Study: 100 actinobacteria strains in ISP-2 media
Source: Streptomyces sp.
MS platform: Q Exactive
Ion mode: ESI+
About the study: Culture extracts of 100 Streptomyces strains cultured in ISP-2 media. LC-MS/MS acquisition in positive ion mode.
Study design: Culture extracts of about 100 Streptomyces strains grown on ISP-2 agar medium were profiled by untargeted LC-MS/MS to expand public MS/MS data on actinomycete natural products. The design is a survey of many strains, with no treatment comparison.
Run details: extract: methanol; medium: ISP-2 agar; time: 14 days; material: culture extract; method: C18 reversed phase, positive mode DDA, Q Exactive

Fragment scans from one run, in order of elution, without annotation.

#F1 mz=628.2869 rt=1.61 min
mz = { 269.095, 284.081, 313.084, 329.080, 340.131, 355.143, 411.146, 428.172, 429.174, 454.151, 482.181, 510.177, 511.180, 511.244, 527.206, 528.186, 537.224, 554.251, 582.279, 610.278, 611.258, 628.287 };
intensity = { 1, 1, 1, 3, 1, 1, 2, 13, 1, 3, 3, 11, 1, 1, 1, 3, 1, 1, 1, 3, 5, 100 };

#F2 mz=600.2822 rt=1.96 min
mz = { 201.123, 241.112, 257.107, 282.145, 285.102, 303.113, 368.176, 369.179, 385.202, 386.185, 386.207, 439.213, 440.216, 467.208, 468.211, 469.223, 485.219, 486.221, 582.271, 583.229, 583.274, 600.282 };
intensity = { 1, 1, 2, 2, 3, 7, 12, 1, 17, 1, 1, 26, 2, 60, 6, 2, 5, 1, 31, 1, 5, 100 };

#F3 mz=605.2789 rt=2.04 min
mz = { 201.124, 405.161, 502.178, 520.188, 521.191, 559.272, 605.277 };
intensity = { 1, 1, 1, 6, 1, 1, 100 };

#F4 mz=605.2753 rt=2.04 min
mz = { 129.102, 187.108, 405.161, 502.178, 520.188, 521.190, 556.265, 605.277 };
intensity = { 1, 1, 1, 1, 5, 1, 1, 100 };

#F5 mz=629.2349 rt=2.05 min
mz = { 253.063, 255.079, 270.066, 299.069, 314.056, 315.064, 332.066, 352.095, 370.106, 387.108, 397.129, 414.156, 415.159, 468.166, 469.169, 496.161, 497.164, 498.177, 514.172, 611.225, 612.229, 629.235 };
intensity = { 2, 2, 3, 4, 6, 12, 5, 6, 8, 2, 18, 34, 3, 20, 2, 90, 13, 2, 3, 18, 3, 100 };

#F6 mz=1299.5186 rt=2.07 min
mz = { 315.064, 397.130, 414.156, 468.167, 496.162, 497.164, 537.226, 611.225, 619.229, 627.239, 628.245, 629.235, 630.238, 636.256, 637.243, 652.271, 653.276, 654.267, 655.270, 656.273 };
intensity = { 1, 1, 4, 1, 19, 1, 3, 6, 1, 1, 1, 95, 11, 2, 1, 1, 2, 100, 14, 1 };

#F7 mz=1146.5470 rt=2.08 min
mz = { 100.076, 185.128, 200.092, 201.123, 301.139, 318.202, 319.234, 334.197, 385.244, 400.208, 496.161, 518.318, 519.321, 571.230, 629.235, 630.238 };
intensity = { 2, 2, 20, 7, 2, 2, 13, 5, 4, 5, 3, 100, 10, 10, 14, 2 };

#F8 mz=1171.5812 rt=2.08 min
mz = { 182.081, 185.128, 200.092, 201.123, 267.134, 301.140, 318.202, 319.234, 334.197, 385.245, 400.208, 496.163, 518.318, 519.321, 571.229, 629.236, 630.237, 651.216, 652.219, 654.267, 655.269 };
intensity = { 2, 2, 20, 7, 2, 3, 2, 12, 4, 5, 4, 2, 100, 11, 4, 5, 2, 1, 1, 13, 2 };

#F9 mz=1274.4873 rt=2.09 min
mz = { 315.063, 370.106, 397.130, 414.156, 468.166, 496.161, 497.164, 611.225, 627.240, 628.243, 629.235, 630.238 };
intensity = { 1, 1, 1, 4, 1, 19, 2, 6, 2, 2, 100, 10 };

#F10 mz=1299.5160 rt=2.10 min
mz = { 315.064, 370.106, 414.156, 468.167, 496.162, 497.165, 537.224, 605.616, 611.225, 627.241, 628.244, 629.235, 630.238, 636.255, 637.242, 651.218, 652.271, 653.276, 654.267, 655.270 };
intensity = { 1, 2, 5, 1, 20, 1, 3, 1, 7, 2, 2, 100, 10, 1, 1, 1, 2, 2, 98, 11 };

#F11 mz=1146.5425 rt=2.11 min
mz = { 100.076, 185.129, 200.092, 201.123, 301.139, 319.234, 334.197, 385.244, 400.207, 401.239, 414.155, 496.161, 517.335, 518.318, 519.321, 571.231, 629.235, 630.238, 654.268, 655.270, 668.756, 1088.422 };
intensity = { 2, 3, 17, 8, 3, 14, 4, 5, 4, 2, 2, 7, 10, 100, 8, 7, 29, 7, 8, 2, 2, 2 };

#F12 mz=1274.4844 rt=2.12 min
mz = { 315.064, 370.107, 414.156, 468.164, 496.161, 497.165, 611.225, 627.239, 628.243, 629.235, 630.238 };
intensity = { 1, 1, 4, 1, 21, 1, 6, 2, 2, 100, 12 };

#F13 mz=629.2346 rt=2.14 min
mz = { 253.063, 255.079, 270.066, 299.069, 314.056, 315.063, 332.066, 352.095, 370.106, 387.109, 397.129, 414.156, 415.159, 468.166, 469.169, 496.161, 497.164, 498.176, 514.171, 611.224, 612.228, 629.235 };
intensity = { 2, 2, 3, 3, 6, 13, 5, 5, 8, 2, 18, 35, 3, 19, 2, 88, 12, 2, 3, 18, 3, 100 };

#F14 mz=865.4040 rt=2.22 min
mz = { 116.071, 195.076, 197.128, 212.103, 215.139, 229.155, 277.129, 278.113, 294.181, 295.140, 296.143, 312.191, 313.150, 337.150, 390.213, 398.239, 408.224, 409.207, 409.228, 426.234, 450.234, 541.297 };
intensity = { 19, 9, 5, 39, 9, 6, 24, 7, 6, 100, 7, 6, 26, 8, 63, 5, 87, 16, 6, 29, 6, 9 };

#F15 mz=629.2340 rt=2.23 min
mz = { 165.102, 255.042, 270.066, 299.069, 314.056, 315.063, 332.066, 352.095, 370.106, 387.109, 397.129, 414.156, 415.160, 468.166, 469.169, 496.161, 497.164, 498.177, 514.172, 611.224, 612.228, 629.235 };
intensity = { 2, 2, 3, 4, 5, 12, 6, 5, 7, 2, 19, 35, 3, 20, 2, 90, 11, 2, 3, 18, 2, 100 };

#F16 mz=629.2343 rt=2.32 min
mz = { 255.042, 255.079, 270.066, 299.069, 314.056, 315.063, 332.066, 352.095, 370.106, 387.108, 397.129, 414.156, 415.160, 468.166, 469.169, 496.161, 497.164, 498.176, 514.171, 611.224, 612.228, 629.235 };
intensity = { 2, 2, 2, 3, 5, 11, 5, 5, 8, 2, 17, 34, 3, 19, 2, 87, 11, 2, 3, 17, 3, 100 };

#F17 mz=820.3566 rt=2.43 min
mz = { 197.128, 199.071, 201.123, 215.139, 217.082, 225.123, 229.118, 243.134, 245.077, 263.087, 298.140, 312.155, 316.150, 330.166, 340.150, 358.161, 376.171, 399.188, 409.172, 427.182, 445.193, 540.267 };
intensity = { 9, 30, 45, 14, 52, 8, 74, 39, 33, 13, 45, 13, 19, 33, 14, 14, 13, 13, 13, 100, 58, 10 };

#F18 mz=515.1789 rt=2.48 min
mz = { 200.037, 215.048, 217.063, 251.048, 253.063, 255.043, 255.079, 269.058, 279.043, 281.058, 287.069, 296.069, 297.053, 299.069, 310.085, 314.080, 379.141, 397.129, 414.156, 415.159, 496.162, 497.164 };
intensity = { 18, 20, 23, 16, 26, 14, 81, 19, 17, 24, 20, 33, 43, 52, 14, 15, 14, 14, 100, 37, 29, 14 };

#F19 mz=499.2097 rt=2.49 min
mz = { 116.071, 166.086, 201.123, 211.075, 211.107, 213.091, 217.086, 239.070, 240.074, 257.081, 280.097, 281.081, 283.096, 299.090, 300.094, 301.106, 317.102, 340.118, 399.200, 400.201, 439.187, 499.213 };
intensity = { 3, 1, 3, 1, 2, 2, 2, 25, 1, 24, 15, 2, 6, 32, 2, 2, 15, 10, 22, 2, 8, 100 };

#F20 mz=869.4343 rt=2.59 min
mz = { 102.091, 119.118, 144.102, 154.086, 165.102, 183.113, 201.123, 202.127, 243.134, 244.137, 265.139, 283.129, 319.234, 347.145, 361.245, 401.239, 427.192, 443.250, 465.255, 466.259, 547.262, 627.308 };
intensity = { 4, 7, 3, 2, 4, 3, 57, 2, 100, 5, 15, 2, 11, 3, 3, 8, 6, 13, 31, 4, 1, 5 };

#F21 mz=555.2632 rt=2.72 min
mz = { 116.071, 123.089, 140.068, 201.123, 213.123, 238.069, 240.084, 241.133, 258.160, 279.134, 307.129, 319.129, 338.168, 339.172, 340.184, 356.179, 422.190, 438.185, 440.200, 441.203, 472.207, 555.264 };
intensity = { 1, 1, 3, 1, 1, 1, 6, 1, 2, 1, 1, 1, 11, 1, 5, 1, 1, 1, 7, 1, 1, 100 };

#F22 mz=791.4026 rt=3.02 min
mz = { 102.091, 144.102, 154.086, 165.102, 183.113, 201.123, 202.127, 231.134, 243.134, 244.137, 249.144, 283.128, 301.139, 313.139, 349.160, 350.164, 361.244, 401.239, 431.166, 443.250, 549.276, 550.279 };
intensity = { 3, 3, 2, 4, 3, 52, 2, 6, 100, 5, 2, 3, 2, 3, 60, 4, 2, 8, 2, 8, 19, 2 };

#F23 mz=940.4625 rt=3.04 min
mz = { 270.108, 353.146, 381.140, 385.135, 399.151, 470.224, 480.210, 496.168, 498.219, 514.177, 568.224, 585.252, 595.236, 611.304, 613.246, 614.249, 710.372, 712.314, 726.331, 727.335, 825.399, 826.403 };
intensity = { 44, 9, 13, 19, 46, 17, 11, 13, 52, 31, 8, 17, 10, 22, 100, 14, 10, 11, 79, 15, 46, 9 };

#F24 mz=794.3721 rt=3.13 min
mz = { 120.081, 169.097, 191.118, 196.097, 213.087, 219.113, 230.114, 266.114, 284.124, 293.150, 294.153, 335.171, 355.161, 364.187, 381.177, 385.187, 403.198, 413.183, 431.192, 474.235, 502.230, 576.267 };
intensity = { 3, 5, 3, 11, 21, 5, 5, 2, 38, 100, 8, 4, 6, 12, 3, 7, 5, 3, 6, 14, 5, 8 };

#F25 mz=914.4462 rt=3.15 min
mz = { 169.097, 187.108, 215.102, 284.124, 285.127, 301.151, 328.187, 355.198, 383.192, 399.151, 452.213, 496.167, 496.276, 498.219, 514.178, 585.251, 595.234, 611.303, 613.246, 614.250, 726.330, 727.333 };
intensity = { 10, 5, 5, 84, 5, 7, 5, 18, 35, 16, 6, 15, 19, 7, 28, 7, 6, 6, 100, 12, 40, 8 };

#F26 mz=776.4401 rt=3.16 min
mz = { 100.039, 102.091, 138.091, 144.102, 154.086, 165.102, 166.086, 183.113, 201.123, 202.127, 243.134, 244.137, 283.129, 301.139, 319.234, 334.197, 361.244, 401.240, 402.243, 443.250, 534.313, 561.361 };
intensity = { 2, 3, 1, 4, 3, 5, 3, 5, 78, 4, 100, 5, 6, 6, 1, 20, 2, 42, 4, 9, 12, 2 };

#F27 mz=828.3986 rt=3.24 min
mz = { 100.039, 102.091, 144.102, 154.086, 165.102, 183.113, 201.123, 202.127, 243.134, 244.137, 298.176, 310.293, 328.113, 386.155, 387.160, 401.239, 408.139, 443.250, 444.251, 586.273, 607.577, 620.242 };
intensity = { 2, 2, 3, 5, 4, 5, 65, 5, 100, 6, 10, 2, 2, 30, 3, 9, 2, 7, 3, 8, 2, 2 };

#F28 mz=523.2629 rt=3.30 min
mz = { 116.070, 201.123, 234.062, 265.154, 269.074, 337.199, 349.199, 351.116, 358.068, 367.209, 368.213, 376.078, 380.181, 390.188, 480.256, 523.262 };
intensity = { 1, 1, 2, 2, 1, 1, 1, 1, 1, 19, 2, 1, 1, 1, 1, 100 };

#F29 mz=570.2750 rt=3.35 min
mz = { 106.063, 116.070, 166.086, 168.102, 187.108, 201.123, 213.123, 238.068, 243.133, 255.095, 283.128, 284.197, 287.123, 301.139, 338.168, 338.189, 339.173, 355.195, 356.179, 438.185, 455.211, 570.274 };
intensity = { 1, 1, 6, 1, 2, 1, 1, 1, 1, 3, 1, 1, 1, 1, 12, 1, 1, 2, 1, 1, 3, 100 };

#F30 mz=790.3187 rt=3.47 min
mz = { 270.066, 299.069, 314.056, 315.064, 332.067, 397.129, 414.156, 415.159, 468.166, 480.166, 481.173, 496.161, 497.163, 498.176, 513.183, 514.170, 531.190, 548.192, 596.261, 630.197, 772.308, 790.319 };
intensity = { 5, 6, 3, 8, 3, 13, 47, 4, 13, 6, 4, 42, 5, 4, 3, 5, 8, 13, 3, 3, 10, 100 };
